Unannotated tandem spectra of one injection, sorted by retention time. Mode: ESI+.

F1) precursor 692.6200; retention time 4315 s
675.8056 = 999
370.3766 = 307
674.9171 = 286
371.4478 = 189
369.3834 = 146
356.4232 = 61
673.8742 = 38

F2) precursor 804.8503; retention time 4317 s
184.0726 = 999
155.1174 = 84
786.8423 = 71
686.7377 = 66
124.9994 = 62
746.8002 = 42

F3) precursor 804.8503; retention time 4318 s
787.9224 = 999
786.9141 = 685
770.0079 = 292
691.9612 = 174
183.9968 = 146
732.8613 = 133
437.2214 = 111
772.9727 = 101
746.9828 = 84
768.9980 = 82
691.1077 = 63
686.9158 = 62
744.8621 = 60
536.8820 = 53

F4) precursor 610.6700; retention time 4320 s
591.9514 = 999
592.9145 = 64

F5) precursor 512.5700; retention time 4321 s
358.3941 = 999
357.3909 = 937
356.3875 = 196

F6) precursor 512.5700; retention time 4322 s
358.3953 = 999
357.4340 = 901
359.0312 = 51

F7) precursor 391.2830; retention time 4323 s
279.1528 = 999
148.9807 = 821
113.1021 = 231
167.0018 = 169
261.2176 = 168
71.0866 = 65
373.3810 = 52

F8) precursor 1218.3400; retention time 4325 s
609.6713 = 999
608.6678 = 495
610.6747 = 493

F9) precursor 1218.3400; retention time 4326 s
609.7871 = 999
610.7477 = 513
608.8375 = 488

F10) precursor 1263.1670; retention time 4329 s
1245.3629 = 999
652.6837 = 871
638.6331 = 328
1244.5354 = 303
680.7180 = 290
1233.0933 = 287
1175.4303 = 264
1203.2202 = 251
1246.2944 = 249
1176.1471 = 221
1195.4919 = 147
1223.9761 = 144
1231.1960 = 141
624.7435 = 141

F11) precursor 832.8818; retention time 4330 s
797.9821 = 999
815.0359 = 309
816.0040 = 280
780.0587 = 103
355.1565 = 88
758.9623 = 83
796.9647 = 49
800.8895 = 42

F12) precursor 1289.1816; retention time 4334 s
1271.4033 = 999
1270.4155 = 555
1229.3855 = 506
543.2798 = 494
652.7070 = 455
638.6924 = 454
907.8302 = 261
678.9332 = 240
1272.2999 = 233
418.7383 = 218
682.7052 = 216
1233.4255 = 211
393.4537 = 200
920.1495 = 198

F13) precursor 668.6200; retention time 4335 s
311.2965 = 999
370.3543 = 740
283.2598 = 612
574.0666 = 525
92.9908 = 495
458.7011 = 463

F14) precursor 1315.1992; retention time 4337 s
1298.4373 = 999
680.8339 = 472
1256.2107 = 362
681.7304 = 331
707.8448 = 315
707.0002 = 218
1057.9235 = 203
1308.1211 = 185
688.8185 = 184
1228.1152 = 183
387.1550 = 177
755.7205 = 164
764.1205 = 155
1220.5576 = 140

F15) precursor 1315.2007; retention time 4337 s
1297.2976 = 999
680.7379 = 933
706.8612 = 630
738.8519 = 527
1241.0924 = 491
737.9091 = 476
707.9700 = 395
1047.2284 = 340
608.9818 = 329
1255.3412 = 324
1279.3760 = 301
1256.5800 = 281
711.7462 = 275
678.6322 = 256

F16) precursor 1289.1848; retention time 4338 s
680.6683 = 999
1273.3468 = 939
1231.4694 = 370
652.6503 = 361
708.7920 = 302
907.9933 = 164
681.7366 = 158
1259.2781 = 149
1274.4492 = 140
1255.4760 = 124
1247.4512 = 119
1215.5068 = 112
694.9216 = 99
682.5617 = 97

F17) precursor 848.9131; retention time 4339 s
832.0259 = 999
830.9089 = 567
577.6226 = 549
575.5809 = 531
549.5537 = 443
813.9432 = 417
551.6238 = 221
796.0975 = 153
603.6382 = 105
812.8925 = 84
790.8331 = 56
521.6648 = 46
776.9858 = 41
550.4467 = 39

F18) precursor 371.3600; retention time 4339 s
244.2594 = 999
245.2700 = 954
259.3174 = 880
261.2574 = 713
216.1837 = 594
274.3120 = 579
260.2968 = 566
234.2441 = 549
275.2901 = 538
204.2418 = 492
315.3356 = 377
230.2333 = 358
176.1783 = 347
148.1169 = 345

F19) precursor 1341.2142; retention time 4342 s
1323.4242 = 999
736.8035 = 943
764.7838 = 916
1283.6370 = 457
1324.2792 = 404
734.9137 = 392
1295.4396 = 346
738.0867 = 271
1305.7665 = 248
766.6746 = 245
1143.5127 = 238
664.4405 = 207
706.8844 = 207
1069.1598 = 206

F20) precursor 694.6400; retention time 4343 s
356.3874 = 999
282.3140 = 736
630.6984 = 538
357.3901 = 493
327.2335 = 442
566.6229 = 300
338.3759 = 299
343.3905 = 273
166.8273 = 242
417.1884 = 235
198.7866 = 231
176.0253 = 221
156.8463 = 213
245.2366 = 208

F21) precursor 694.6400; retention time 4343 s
370.4016 = 999
371.4218 = 693
677.7642 = 525
369.4037 = 441
676.7631 = 220
630.7299 = 58
327.2457 = 53
675.9453 = 53
566.7715 = 36

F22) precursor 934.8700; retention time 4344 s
607.6697 = 999
606.6913 = 976
605.7136 = 712
635.7009 = 711
661.7048 = 694
917.9847 = 654
634.6858 = 611
578.6531 = 518
660.7598 = 468
579.6396 = 468
633.7138 = 404
689.7383 = 388
688.7438 = 237
577.6866 = 211

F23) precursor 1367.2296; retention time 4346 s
1350.5612 = 999
765.8848 = 640
1336.2491 = 430
1308.6167 = 428
763.6258 = 369
1358.8817 = 360
757.4246 = 313
1144.3447 = 238
764.8561 = 228
1333.6693 = 217
791.8887 = 214
774.6208 = 203
1349.6357 = 192
1196.3136 = 184

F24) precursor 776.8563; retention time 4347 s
759.9410 = 999
759.1123 = 265
758.2535 = 65

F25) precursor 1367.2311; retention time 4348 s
1349.6602 = 999
764.8555 = 784
762.8454 = 546
740.9425 = 474
1307.8361 = 373
628.7653 = 349
1350.6895 = 346
790.9142 = 275
1310.3549 = 265
756.7312 = 239
1331.5153 = 235
765.7802 = 232
1179.7366 = 229
739.8474 = 211

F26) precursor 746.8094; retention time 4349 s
729.9133 = 999
728.8507 = 689
605.6775 = 525
711.8942 = 157
184.0259 = 149
340.4026 = 125
710.9478 = 78
648.7393 = 59
379.4051 = 56
672.8276 = 54
716.9580 = 46
688.9896 = 42
478.6536 = 41
547.5754 = 38

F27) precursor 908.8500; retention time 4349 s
607.6780 = 999
606.6996 = 763
609.6663 = 370
608.6729 = 354
635.7213 = 318
605.7064 = 218
579.6587 = 194
634.6973 = 192
637.7018 = 153
891.9578 = 142
578.6503 = 133
636.7123 = 109
580.6744 = 72
581.6566 = 70

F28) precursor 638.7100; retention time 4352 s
638.7150 = 999
620.0342 = 453
621.0460 = 18

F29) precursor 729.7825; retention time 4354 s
711.8030 = 999
702.9166 = 230
645.8098 = 122
463.5252 = 108
712.6750 = 107
673.9231 = 105
603.7447 = 102
659.8053 = 99
435.5256 = 94
477.5805 = 92
351.3887 = 88
561.7081 = 87
449.5135 = 85
519.7146 = 84

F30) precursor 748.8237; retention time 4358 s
184.0726 = 999
748.8336 = 518
300.3248 = 407
272.2936 = 309
356.3869 = 276
296.3299 = 130
244.2617 = 107
268.2988 = 79
730.8213 = 78
282.3147 = 74
328.3560 = 69
338.3767 = 62
111.1166 = 47
109.1012 = 47

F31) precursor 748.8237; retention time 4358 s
731.9008 = 999
381.2935 = 920
730.8464 = 439
300.3599 = 97
184.0882 = 92
364.3436 = 69
688.8286 = 41
607.6615 = 40
272.3339 = 39
716.8341 = 35
713.0686 = 30

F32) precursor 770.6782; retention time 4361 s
639.8612 = 999
638.8619 = 860
369.4279 = 706
752.9541 = 313
637.8590 = 303
753.8398 = 295
752.0370 = 115
629.7524 = 113
712.9539 = 62
713.9424 = 55
502.7251 = 51
672.8539 = 36

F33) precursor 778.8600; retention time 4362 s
761.7627 = 999
743.8145 = 47
760.2460 = 47
392.3321 = 41
356.3646 = 35

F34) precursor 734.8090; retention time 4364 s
717.9048 = 999
717.0610 = 199
184.0822 = 47

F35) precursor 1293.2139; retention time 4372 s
1276.3907 = 999
1234.4744 = 516
1042.3376 = 311
1277.5399 = 231
1041.5093 = 192
1040.0829 = 156
789.5626 = 150
1206.5966 = 148
1104.1869 = 127
1082.9176 = 125
970.0349 = 120
1092.5812 = 108
1215.6531 = 106
1236.2297 = 104

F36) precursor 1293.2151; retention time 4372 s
1275.5034 = 999
1082.1035 = 246
1233.4308 = 229
681.6543 = 189
682.5952 = 176
1042.1346 = 174
666.8048 = 170
696.3755 = 170
971.9054 = 146
727.1511 = 136
1234.3767 = 130
1040.0690 = 127
857.7789 = 125
684.8059 = 121

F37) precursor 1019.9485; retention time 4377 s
369.4041 = 999
651.7400 = 578
737.8569 = 486
1002.0995 = 400
649.7205 = 258
731.7660 = 258
689.7341 = 218
697.9059 = 204
703.8347 = 147
723.8187 = 138
743.9147 = 136
757.8484 = 125
663.7905 = 123
717.8301 = 90

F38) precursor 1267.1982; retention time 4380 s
1250.3098 = 999
1191.3723 = 177
1208.4563 = 175
1222.4971 = 168
1240.1566 = 158
639.7686 = 129
823.8533 = 126
680.7352 = 120
986.0400 = 113
1177.6461 = 103
1140.2584 = 103
367.3404 = 102
1128.5365 = 99
1251.4806 = 94

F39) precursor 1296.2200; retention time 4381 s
1278.3776 = 999
1236.4054 = 507
1043.9092 = 352
1279.0499 = 332
669.8373 = 289
1196.6768 = 269
1268.6605 = 259
1277.7075 = 257
1279.9102 = 239
1234.6305 = 233
1112.0616 = 204
1130.2062 = 204
693.7791 = 199
1041.3732 = 197

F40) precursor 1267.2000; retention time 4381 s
1249.4728 = 999
680.8726 = 359
1248.7574 = 245
1207.3663 = 214
1232.3341 = 152
1209.3054 = 130
1250.2095 = 127
1235.5656 = 125
639.7427 = 121
1205.3492 = 117
1065.1896 = 109
1223.4380 = 109
1045.1509 = 99
1180.1682 = 96

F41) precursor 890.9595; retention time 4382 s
890.9651 = 999
872.9587 = 64
184.0716 = 61
324.3344 = 56
97.1008 = 54
606.6543 = 43
109.1005 = 43
123.1167 = 43
246.1846 = 41
106.8949 = 34
95.0853 = 33
91.9499 = 31
182.0817 = 30
296.2997 = 30

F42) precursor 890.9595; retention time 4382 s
874.1328 = 999
856.0685 = 452
873.1249 = 450
837.9806 = 148
591.7286 = 136
605.7305 = 68
567.7970 = 56
816.1487 = 49
603.7122 = 48
855.0917 = 45
606.8397 = 45
815.1766 = 42
871.8483 = 37
624.8073 = 35

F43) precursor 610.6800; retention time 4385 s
591.9246 = 999
592.8672 = 88

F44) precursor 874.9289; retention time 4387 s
840.0472 = 999
857.9811 = 502
856.9497 = 299
575.6599 = 150
822.0316 = 120
839.3243 = 105
601.7094 = 94
801.0601 = 77
577.6295 = 66
538.7812 = 38
843.0748 = 34
603.6393 = 30

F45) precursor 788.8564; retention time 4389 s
184.0727 = 999
788.8571 = 280
284.2941 = 32
123.1166 = 32

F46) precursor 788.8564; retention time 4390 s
771.9055 = 999
770.9297 = 628
184.0337 = 432
753.9707 = 261
603.6586 = 88
730.7980 = 80
770.0858 = 78
284.3009 = 68
690.8828 = 54
758.0450 = 52
752.8710 = 48
760.0811 = 47
746.8353 = 47
728.5609 = 46

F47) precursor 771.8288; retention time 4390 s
754.9493 = 999
369.3565 = 260
518.6664 = 260
755.8157 = 209
308.3525 = 170
745.0106 = 169
753.9313 = 160
504.6508 = 148
476.6807 = 141
576.8177 = 109
746.0100 = 92
702.9980 = 82
742.9918 = 81
688.9161 = 79

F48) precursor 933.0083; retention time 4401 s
916.1060 = 999
914.9589 = 516
898.0905 = 503
633.6671 = 454
605.6420 = 379
577.5811 = 238
659.7070 = 174
879.9902 = 170
661.7258 = 162
687.7483 = 142
631.7299 = 98
603.7001 = 69
872.9219 = 65
897.1516 = 57

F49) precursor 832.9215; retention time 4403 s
816.0784 = 999
815.2084 = 777
576.8005 = 133
814.4670 = 103
798.1316 = 94
520.7666 = 76
590.8933 = 67
355.2073 = 65
735.0468 = 48

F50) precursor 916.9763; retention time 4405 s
882.0869 = 999
900.0540 = 276
899.0876 = 180
864.0643 = 99
843.1261 = 42
881.1488 = 40
898.2144 = 31

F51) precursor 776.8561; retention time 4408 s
759.9518 = 999
758.9281 = 320
300.3584 = 210
272.2689 = 81
409.3723 = 53

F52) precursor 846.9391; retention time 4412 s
846.9347 = 999
590.6591 = 90
534.5963 = 49
828.9254 = 39
591.6625 = 38
829.9271 = 23
535.5995 = 18
594.6534 = 7
562.6276 = 7
592.6645 = 6
576.6434 = 6
830.9332 = 5

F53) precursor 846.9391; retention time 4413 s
829.2448 = 999
590.9102 = 596
534.8213 = 277
830.2162 = 179
591.9250 = 57
562.8616 = 45

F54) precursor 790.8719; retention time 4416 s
773.9497 = 999
772.8883 = 382
592.7584 = 150
605.7302 = 122
534.7534 = 52
535.7428 = 50
774.8425 = 41
756.8362 = 37
552.6779 = 32
356.3936 = 32

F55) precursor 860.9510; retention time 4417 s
844.0275 = 999
843.1307 = 406
842.1992 = 70
650.9124 = 47
826.0472 = 41

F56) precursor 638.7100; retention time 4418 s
638.7103 = 999
619.9567 = 283
620.9513 = 30

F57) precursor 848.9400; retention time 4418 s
848.9408 = 999
591.6625 = 111
829.9286 = 72
535.5995 = 57
830.9328 = 45
592.6658 = 44
590.6592 = 36
534.5961 = 26
536.6035 = 20
595.6561 = 10
563.6304 = 8
577.6457 = 8
847.3962 = 7
847.3221 = 7

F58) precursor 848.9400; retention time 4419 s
830.3074 = 999
591.9539 = 377
535.8862 = 151
590.9684 = 150
534.8893 = 88
831.4268 = 46

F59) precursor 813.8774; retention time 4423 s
795.9816 = 999
729.9855 = 149
687.9044 = 128
757.9398 = 128
715.8295 = 116
589.7640 = 112
184.0647 = 109
743.9520 = 103
631.9219 = 99
673.9421 = 97
477.5600 = 92
547.6722 = 90
645.8484 = 90
603.8295 = 89

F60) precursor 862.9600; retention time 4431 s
846.0580 = 999
845.2395 = 351
844.1698 = 124
563.7338 = 49
591.7610 = 32

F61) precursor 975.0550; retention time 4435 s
651.6614 = 999
958.1948 = 646
940.1371 = 493
957.3274 = 350
922.1843 = 123
675.8048 = 46
677.8368 = 44
703.7585 = 39
900.1083 = 39
652.6788 = 39
956.2994 = 38
916.1260 = 35
561.5539 = 31

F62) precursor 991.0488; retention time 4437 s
691.8187 = 999
717.8243 = 754
689.7870 = 625
577.6532 = 569
605.6689 = 436
579.6841 = 218
719.9104 = 183
974.1581 = 172
663.7549 = 98
745.8490 = 89
703.8230 = 84
705.8212 = 77
973.3064 = 69
731.8368 = 61

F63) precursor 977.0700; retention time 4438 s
959.1888 = 999
705.7832 = 171
942.1553 = 114
960.2362 = 105
677.7823 = 93
703.8107 = 82
941.2603 = 79
691.8104 = 73
653.6312 = 57
563.6873 = 48
652.6609 = 47
717.8810 = 37
577.6700 = 33

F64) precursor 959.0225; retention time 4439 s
924.1222 = 999
942.1112 = 367
941.1495 = 145
906.0742 = 126
923.1495 = 46
940.2278 = 33
885.1527 = 31

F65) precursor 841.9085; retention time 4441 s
824.0161 = 999
687.8668 = 137
758.0428 = 113
505.6108 = 112
589.7336 = 110
645.8591 = 105
771.9315 = 104
715.9751 = 100
603.8281 = 99
617.8536 = 94
575.7451 = 91
631.9048 = 87
547.6891 = 86
729.9135 = 81

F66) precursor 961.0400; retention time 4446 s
944.1421 = 999
926.0797 = 868
943.2051 = 175
908.2000 = 115
687.7965 = 53
605.6135 = 53
633.6888 = 50
942.3966 = 49
661.8291 = 47
689.7379 = 32

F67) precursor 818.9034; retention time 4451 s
802.0261 = 999
801.0306 = 340
562.8262 = 52

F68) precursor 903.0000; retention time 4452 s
886.0901 = 999
885.2325 = 296
603.6552 = 139
884.1134 = 78
845.1315 = 45

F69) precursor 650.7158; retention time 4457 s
496.6581 = 999
632.8028 = 565
329.2572 = 401
338.4111 = 376
492.6762 = 240
594.8182 = 208
562.7565 = 203
633.7824 = 175
520.6939 = 158
478.7124 = 97
576.8400 = 75
357.3317 = 72
592.5215 = 49
482.6954 = 47

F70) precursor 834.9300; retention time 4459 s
184.0725 = 999
356.3877 = 77
215.8890 = 48
472.4619 = 45
270.2917 = 45
641.1577 = 44
565.3666 = 42
378.8570 = 42
422.8654 = 41
304.7549 = 38

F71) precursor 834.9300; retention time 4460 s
818.0074 = 999
817.0100 = 540
680.8624 = 204
356.2949 = 161
355.0928 = 140
776.7662 = 128
357.1326 = 116
774.8481 = 114
535.6508 = 104
816.3503 = 98
638.9066 = 76
635.6915 = 70
184.1155 = 63
578.8058 = 59

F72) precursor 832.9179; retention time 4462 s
815.9919 = 999
814.9658 = 617
355.1927 = 181
787.0164 = 54
356.4222 = 52
801.0399 = 42
797.1941 = 39
817.0527 = 35
281.1600 = 33
594.6703 = 31

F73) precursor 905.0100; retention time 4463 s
888.0693 = 999
887.2091 = 236
605.7858 = 92
886.1538 = 77
603.7430 = 54
604.6460 = 38

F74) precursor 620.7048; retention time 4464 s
620.9179 = 999
620.2363 = 186

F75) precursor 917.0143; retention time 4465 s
900.1022 = 999
899.1176 = 602
882.0496 = 219
857.1263 = 60
898.0258 = 45
859.0902 = 40
819.0286 = 39
880.8556 = 38
858.0499 = 34
883.0585 = 33
871.0952 = 31

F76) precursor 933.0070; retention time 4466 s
916.0885 = 999
914.9965 = 130
897.8055 = 59
605.6697 = 38

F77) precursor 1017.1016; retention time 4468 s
217.1229 = 999
111.1180 = 482
123.1143 = 412
231.1355 = 395
652.1380 = 395
789.0630 = 384
315.1773 = 374
667.3557 = 372
123.8726 = 367
163.9599 = 357
90.9154 = 352

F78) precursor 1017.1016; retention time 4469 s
999.2677 = 999
1000.3033 = 651
982.1389 = 431
717.8494 = 141
689.7296 = 136
964.3112 = 130
715.9672 = 111
985.2769 = 103
957.0624 = 101
743.9376 = 100
745.8032 = 98
941.0612 = 87
661.7228 = 85
987.0787 = 85

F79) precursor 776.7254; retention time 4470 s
184.0726 = 999
300.3253 = 375
272.2937 = 153
296.3315 = 100
385.2728 = 94
282.3139 = 68
758.8491 = 68
730.7714 = 64
97.1008 = 62
268.2960 = 62
520.5808 = 50
133.0850 = 49
492.5452 = 46
111.1163 = 43

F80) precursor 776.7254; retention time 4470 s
759.8704 = 999
369.3414 = 665
758.8790 = 463
392.4051 = 241
300.3754 = 109
591.5996 = 96
758.1926 = 85
716.6790 = 77
688.9471 = 76
184.1230 = 69
390.3891 = 63
385.3838 = 63
520.6143 = 60
740.9163 = 56

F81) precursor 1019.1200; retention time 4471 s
109.1007 = 999
999.7227 = 463
123.1170 = 424
97.1011 = 420
306.2112 = 419
354.2278 = 410
193.2252 = 404
351.3100 = 404
346.8903 = 397
652.9998 = 386
360.7489 = 386
551.6603 = 364
991.0032 = 354
991.1403 = 339

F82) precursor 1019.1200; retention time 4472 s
1001.2009 = 999
719.7960 = 547
717.7650 = 513
605.6085 = 460
745.8441 = 389
1002.1842 = 212
747.8271 = 146
773.9402 = 131
691.8243 = 117
983.4081 = 112
633.7387 = 92
577.7629 = 88
689.7316 = 84
551.6626 = 76

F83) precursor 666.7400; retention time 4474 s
648.0400 = 999
649.0118 = 68

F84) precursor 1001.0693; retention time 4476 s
184.0726 = 999
555.3474 = 346
109.1007 = 322
410.2510 = 280
835.0128 = 271
340.3718 = 263
319.3522 = 254
902.7155 = 238
158.8342 = 234
115.0434 = 227
202.1143 = 224
414.9846 = 224
108.1244 = 196

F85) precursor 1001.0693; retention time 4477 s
966.1902 = 999
983.1594 = 592
984.1400 = 380
965.3739 = 173
927.2686 = 126
948.1830 = 112
969.1138 = 59
941.1337 = 55
538.7975 = 52
955.2375 = 39
967.2662 = 35

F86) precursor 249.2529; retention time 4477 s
132.1378 = 999
118.1222 = 381

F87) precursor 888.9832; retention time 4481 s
872.0507 = 999
871.0992 = 581
854.1255 = 61
828.9927 = 58
576.8064 = 46
591.7477 = 38
620.5289 = 36

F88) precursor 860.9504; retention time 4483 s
844.0339 = 999
843.1157 = 207
844.7083 = 35

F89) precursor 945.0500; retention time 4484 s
928.1472 = 999
927.2806 = 457
910.1354 = 97
926.4385 = 77
887.1667 = 56
884.9847 = 36
627.8453 = 32
676.8706 = 32

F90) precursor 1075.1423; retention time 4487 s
204.1022 = 999
541.4564 = 713
924.9291 = 667
302.1785 = 662
210.8186 = 627
858.5035 = 626
106.8928 = 616
368.9007 = 491
218.2719 = 462

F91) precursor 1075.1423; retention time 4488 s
1028.0052 = 999
1058.1240 = 435
1057.2720 = 390
998.0625 = 275
1039.6057 = 189
1010.2579 = 151
1017.1473 = 132
801.9235 = 122
1015.3892 = 113
1016.1554 = 106
1022.2314 = 106
1031.3789 = 94
1027.1561 = 90
766.7902 = 85

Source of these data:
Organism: Homo sapiens
Acquired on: LTQ Orbitrap Velos
Run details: method: lipidomics LC-MS/MS, HSST3 column, positive mode; material: primary lung fibroblasts; time: 0 h; treatment: icMERS-CoV infection
Project: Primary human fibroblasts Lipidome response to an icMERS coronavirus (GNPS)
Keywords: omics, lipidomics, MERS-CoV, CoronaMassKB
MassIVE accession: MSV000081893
